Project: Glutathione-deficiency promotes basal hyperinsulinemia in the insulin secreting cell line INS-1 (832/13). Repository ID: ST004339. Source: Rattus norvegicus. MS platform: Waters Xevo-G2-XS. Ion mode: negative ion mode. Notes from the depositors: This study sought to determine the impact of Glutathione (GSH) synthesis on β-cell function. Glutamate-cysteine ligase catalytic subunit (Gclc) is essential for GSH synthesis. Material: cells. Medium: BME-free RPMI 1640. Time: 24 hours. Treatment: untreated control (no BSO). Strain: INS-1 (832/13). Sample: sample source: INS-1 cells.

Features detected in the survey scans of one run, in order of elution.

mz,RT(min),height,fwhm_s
353.048,1.42,1.8e4,10
248.970,1.44,1.3e4,2
108.044,1.44,1.1e4,9
136.039,1.46,1.1e4,6
475.319,1.46,2.3e4,5
269.249,1.47,4.9e3,3
163.017,1.49,6.1e3,8
136.005,1.50,1.0e4,6
165.064,1.50,7.4e3,7
760.505,1.52,7.5e3,5
337.235,1.53,8.3e3,72
801.564,1.55,1.4e4,3
248.973,1.55,1.4e4,15
799.554,1.55,1.2e4,3
823.568,1.55,8.0e3,3
292.060,1.56,7.2e3,28
165.056,1.57,1.9e4,3
662.474,1.58,5.9e3,33
248.970,1.58,1.2e4,3
365.266,1.58,4.6e3,40
747.515,1.59,4.7e4,8
256.962,1.59,1.9e4,5
157.086,1.59,1.8e4,17
181.024,1.60,6.6e3,102
593.165,1.60,5.6e3,3
342.087,1.60,5.2e4,5
552.319,1.60,8.0e3,8
593.170,1.60,5.1e3,4
356.049,1.61,5.5e4,6
398.094,1.61,1.8e4,8
378.084,1.61,7.6e3,6
719.485,1.61,6.1e3,7
332.058,1.61,2.2e4,6
107.035,1.61,6.9e3,7
183.102,1.61,6.3e3,6
187.133,1.62,6.6e3,8
434.025,1.62,2.7e4,6
333.206,1.62,1.8e4,5
256.237,1.63,2.9e4,31
341.268,1.63,2.1e4,6
